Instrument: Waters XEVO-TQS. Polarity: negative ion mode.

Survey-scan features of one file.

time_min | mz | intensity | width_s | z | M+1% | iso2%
5.58 | 89.046 | 1.4e6 | 74 | - | - | -
5.58 | 117.217 | 1.4e6 | 82 | - | - | -
5.58 | 212.865 | 1.0e6 | 16 | - | - | -
5.58 | 265.105 | 7.7e5 | 71 | - | - | -
5.58 | 125.860 | 7.0e5 | 21 | - | - | -
5.62 | 94.488 | 1.5e6 | 18 | - | - | -
5.62 | 89.174 | 1.3e6 | 32 | - | - | -
5.62 | 268.882 | 1.1e6 | 21 | - | - | -
5.62 | 232.647 | 8.5e5 | 42 | - | - | -
5.67 | 201.150 | 1.4e6 | 69 | - | - | -
5.67 | 256.398 | 1.4e6 | 16 | - | - | -
5.67 | 89.238 | 1.3e6 | 16 | - | - | -
5.67 | 168.883 | 1.0e6 | 40 | - | - | -
5.67 | 119.073 | 9.7e5 | 16 | - | - | -
5.71 | 201.022 | 1.5e6 | 121 | - | - | -
5.71 | 478.659 | 1.4e6 | 47 | - | - | -
5.71 | 135.911 | 1.2e6 | 29 | - | - | -
5.71 | 88.918 | 1.2e6 | 42 | - | - | -
5.75 | 340.965 | 1.1e6 | 32 | - | - | -
5.75 | 186.873 | 1.1e6 | 32 | - | - | -
5.75 | 265.169 | 8.5e5 | 29 | - | - | -
5.80 | 451.198 | 1.5e6 | 32 | - | - | -
5.80 | 165.426 | 1.5e6 | 45 | - | - | -
5.80 | 147.051 | 1.5e6 | 55 | - | - | -
5.80 | 146.603 | 1.3e6 | 13 | - | - | -
5.80 | 92.888 | 1.0e6 | 24 | - | - | -
5.80 | 88.662 | 8.9e5 | 18 | - | - | -
5.84 | 498.823 | 1.5e6 | 95 | - | - | -
5.84 | 116.704 | 1.4e6 | 16 | - | - | -
5.84 | 498.567 | 1.2e6 | 50 | - | - | -
5.84 | 256.270 | 1.2e6 | 24 | - | - | -
5.89 | 293.337 | 1.1e6 | 29 | - | - | -
5.93 | 240.970 | 1.5e6 | 16 | - | - | -
5.93 | 266.897 | 1.3e6 | 11 | - | - | -
5.93 | 195.068 | 1.2e6 | 18 | - | - | -
5.93 | 156.911 | 1.2e6 | 71 | - | - | -
5.93 | 256.334 | 9.4e5 | 24 | - | - | -
5.93 | 164.401 | 9.0e5 | 34 | - | - | -
5.93 | 166.002 | 8.3e5 | 18 | - | - | -
5.97 | 248.716 | 1.5e6 | 34 | - | - | -
5.97 | 203.134 | 1.1e6 | 24 | - | - | -
6.02 | 93.016 | 1.5e6 | 32 | - | - | -
6.02 | 194.619 | 1.1e6 | 18 | - | - | -
6.02 | 92.759 | 1.1e6 | 32 | - | - | -
6.02 | 233.096 | 1.1e6 | 13 | - | - | -
6.02 | 196.988 | 1.1e6 | 21 | - | - | -
6.02 | 266.705 | 8.1e5 | 32 | - | - | -
6.02 | 174.965 | 7.3e5 | 18 | - | - | -
6.02 | 479.555 | 6.8e5 | 16 | - | - | -
6.02 | 156.719 | 6.5e5 | 21 | - | - | -
6.06 | 168.947 | 1.5e6 | 26 | - | - | -
6.06 | 201.278 | 1.4e6 | 66 | - | - | -
6.06 | 135.975 | 8.7e5 | 40 | - | - | -
6.06 | 59.850 | 7.0e5 | 16 | - | - | -
6.10 | 179.575 | 1.4e6 | 32 | - | - | -
6.10 | 256.014 | 1.3e6 | 55 | - | - | -
6.10 | 451.198 | 7.6e5 | 16 | - | - | -
6.10 | 124.131 | 7.1e5 | 32 | - | - | -
6.15 | 121.314 | 1.3e6 | 29 | - | - | -
6.15 | 88.726 | 1.3e6 | 26 | - | - | -
6.15 | 264.721 | 8.5e5 | 16 | - | - | -
6.19 | 146.731 | 1.3e6 | 42 | - | - | -
6.19 | 196.796 | 1.2e6 | 37 | - | - | -
6.19 | 136.040 | 1.2e6 | 21 | - | - | -
6.19 | 140.457 | 7.9e5 | 40 | - | - | -
6.24 | 194.812 | 1.3e6 | 50 | - | - | -
6.24 | 117.217 | 1.2e6 | 26 | - | - | -
6.24 | 200.829 | 1.0e6 | 26 | - | - | -
6.24 | 156.847 | 9.7e5 | 21 | - | - | -
6.24 | 268.626 | 6.7e5 | 18 | - | - | -
6.28 | 450.878 | 1.4e6 | 76 | - | - | -
6.28 | 137.320 | 1.2e6 | 47 | - | - | -
6.28 | 498.759 | 1.2e6 | 26 | - | - | -
6.28 | 136.680 | 9.9e5 | 13 | - | - | -
6.28 | 208.576 | 9.4e5 | 29 | - | - | -
6.28 | 194.748 | 9.3e5 | 26 | - | - | -
6.32 | 135.911 | 1.5e6 | 29 | - | - | -
6.32 | 267.025 | 1.5e6 | 24 | - | - | -
6.32 | 154.798 | 1.3e6 | 45 | - | - | -
6.32 | 154.670 | 1.3e6 | 32 | - | - | -
6.32 | 266.833 | 1.1e6 | 24 | - | - | -
6.32 | 118.881 | 1.1e6 | 66 | - | - | -
6.37 | 499.143 | 1.2e6 | 13 | - | - | -
6.37 | 116.704 | 1.2e6 | 37 | - | - | -
6.37 | 479.363 | 1.1e6 | 11 | - | - | -
6.37 | 265.233 | 9.2e5 | 21 | - | - | -
6.37 | 268.690 | 8.8e5 | 16 | - | - | -
6.37 | 157.039 | 8.8e5 | 16 | - | - | -
6.41 | 173.300 | 1.1e6 | 69 | - | - | -
6.41 | 128.229 | 9.1e5 | 24 | - | - | -
6.46 | 268.818 | 1.4e6 | 16 | - | - | -
6.46 | 200.765 | 1.3e6 | 16 | - | - | -
6.46 | 196.540 | 1.2e6 | 18 | - | - | -
6.46 | 157.231 | 9.7e5 | 26 | - | - | -
6.50 | 451.518 | 1.2e6 | 37 | - | - | -
6.50 | 168.883 | 1.0e6 | 21 | - | - | -
6.50 | 197.116 | 9.6e5 | 26 | - | - | -
6.54 | 140.521 | 1.5e6 | 40 | - | - | -
6.54 | 127.652 | 1.3e6 | 16 | - | - | -
6.54 | 200.958 | 1.3e6 | 47 | - | - | -
6.54 | 233.031 | 1.2e6 | 47 | - | - | -
6.54 | 168.691 | 8.3e5 | 24 | - | - | -
6.59 | 195.132 | 1.3e6 | 29 | - | - | -
6.59 | 116.576 | 1.3e6 | 40 | - | - | -
6.59 | 134.695 | 1.1e6 | 16 | - | - | -
6.59 | 255.630 | 8.1e5 | 26 | - | - | -
6.59 | 60.107 | 7.3e5 | 26 | - | - | -
6.63 | 498.375 | 1.1e6 | 24 | - | - | -
6.63 | 256.270 | 9.1e5 | 16 | - | - | -
6.63 | 272.723 | 6.8e5 | 21 | - | - | -
6.68 | 136.680 | 1.4e6 | 21 | - | - | -
6.68 | 128.165 | 1.3e6 | 29 | - | - | -
6.68 | 146.475 | 1.1e6 | 42 | - | - | -
6.68 | 92.695 | 1.0e6 | 32 | - | - | -
6.72 | 293.145 | 1.6e6 | 21 | - | - | -
6.72 | 194.748 | 1.4e6 | 21 | - | - | -
6.72 | 196.668 | 1.3e6 | 45 | - | - | -
6.72 | 172.404 | 1.2e6 | 53 | - | - | -
6.72 | 266.833 | 9.6e5 | 18 | - | - | -
6.76 | 165.426 | 1.6e6 | 55 | - | - | -
6.76 | 114.528 | 1.5e6 | 69 | - | - | -
6.76 | 114.464 | 1.2e6 | 61 | - | - | -
6.76 | 196.860 | 1.2e6 | 32 | - | - | -
6.76 | 477.955 | 1.1e6 | 53 | - | - | -
6.76 | 208.512 | 1.1e6 | 16 | - | - | -
6.76 | 195.196 | 9.7e5 | 32 | - | - | -
6.76 | 256.206 | 6.9e5 | 11 | - | - | -
6.81 | 141.353 | 1.4e6 | 29 | - | - | -
6.81 | 293.017 | 1.3e6 | 24 | - | - | -
6.81 | 146.923 | 1.2e6 | 21 | - | - | -
6.81 | 256.398 | 1.1e6 | 37 | - | - | -
6.81 | 451.390 | 1.0e6 | 42 | - | - | -
6.81 | 151.981 | 9.5e5 | 42 | - | - | -
6.81 | 255.822 | 8.2e5 | 24 | - | - | -
6.85 | 93.144 | 1.4e6 | 26 | - | - | -
6.85 | 88.854 | 1.4e6 | 13 | - | - | -
6.85 | 268.946 | 1.2e6 | 24 | - | - | -
6.85 | 265.169 | 1.1e6 | 32 | - | - | -
6.85 | 264.977 | 1.1e6 | 29 | - | - | -
6.85 | 166.130 | 7.4e5 | 21 | - | - | -
6.90 | 478.339 | 1.4e6 | 42 | - | - | -
6.90 | 196.732 | 1.2e6 | 55 | - | - | -
6.90 | 173.236 | 1.2e6 | 24 | - | - | -
6.94 | 118.689 | 1.2e6 | 42 | - | - | -
6.98 | 208.704 | 1.5e6 | 18 | - | - | -
6.98 | 168.819 | 1.0e6 | 26 | - | - | -
7.03 | 450.942 | 1.4e6 | 21 | - | - | -
7.03 | 88.918 | 1.2e6 | 40 | - | - | -
7.03 | 498.759 | 1.1e6 | 18 | - | - | -
7.03 | 197.180 | 8.1e5 | 18 | - | - | -
7.03 | 248.780 | 6.5e5 | 16 | - | - | -
7.07 | 451.326 | 1.4e6 | 45 | - | - | -
7.07 | 264.785 | 1.3e6 | 55 | - | - | -
7.07 | 256.206 | 1.3e6 | 18 | - | - | -
7.07 | 154.670 | 8.4e5 | 18 | - | - | -
7.07 | 266.961 | 7.8e5 | 21 | - | - | -
7.11 | 498.503 | 1.1e6 | 34 | - | - | -
7.11 | 451.070 | 1.1e6 | 34 | - | - | -
7.11 | 156.975 | 9.4e5 | 24 | - | - | -
7.11 | 367.019 | 5.5e5 | 18 | - | - | -
7.16 | 200.765 | 1.3e6 | 40 | - | - | -
7.16 | 210.881 | 1.2e6 | 42 | - | - | -
7.16 | 156.847 | 1.1e6 | 13 | - | - | -
7.16 | 134.631 | 1.1e6 | 34 | - | - | -
7.16 | 450.686 | 1.0e6 | 24 | - | - | -
7.16 | 152.045 | 9.6e5 | 29 | - | - | -
7.16 | 76.881 | 9.2e5 | 24 | - | - | -
7.16 | 268.882 | 8.8e5 | 16 | - | - | -
7.20 | 265.169 | 1.5e6 | 45 | - | - | -
7.20 | 232.519 | 1.5e6 | 26 | - | - | -
7.20 | 241.290 | 1.4e6 | 16 | - | - | -
7.20 | 195.196 | 1.2e6 | 24 | - | - | -
7.20 | 242.570 | 1.1e6 | 18 | - | - | -
7.20 | 498.951 | 9.8e5 | 16 | - | - | -
7.20 | 274.964 | 8.4e5 | 18 | - | - | -
7.25 | 200.958 | 1.4e6 | 24 | - | - | -
7.25 | 292.825 | 1.3e6 | 42 | - | - | -
7.25 | 234.696 | 1.3e6 | 32 | - | - | -
7.25 | 451.134 | 1.2e6 | 18 | - | - | -
7.25 | 269.010 | 8.7e5 | 21 | - | - | -
7.25 | 293.209 | 8.3e5 | 32 | - | - | -
7.29 | 116.512 | 1.3e6 | 45 | - | - | -
7.29 | 241.162 | 1.3e6 | 47 | - | - | -
7.29 | 240.650 | 1.2e6 | 24 | - | - | -
7.29 | 236.809 | 1.2e6 | 21 | - | - | -
7.29 | 201.214 | 1.2e6 | 18 | - | - | -
7.29 | 208.640 | 9.5e5 | 16 | - | - | -
7.29 | 253.261 | 9.4e5 | 21 | - | - | -
7.29 | 227.334 | 8.4e5 | 24 | - | - | -
7.33 | 119.265 | 1.5e6 | 50 | - | - | -
7.33 | 265.297 | 1.5e6 | 24 | - | - | -
7.33 | 89.110 | 1.4e6 | 79 | - | - | -
7.33 | 120.610 | 1.2e6 | 40 | - | - | -
7.33 | 127.652 | 1.0e6 | 16 | - | - | -
7.38 | 240.778 | 1.5e6 | 29 | - | - | -
7.38 | 89.046 | 1.4e6 | 37 | - | - | -
7.38 | 174.901 | 1.3e6 | 40 | - | - | -
7.38 | 208.768 | 1.3e6 | 29 | - | - | -
7.38 | 140.521 | 1.2e6 | 40 | - | - | -
7.38 | 209.152 | 1.1e6 | 34 | - | - | -
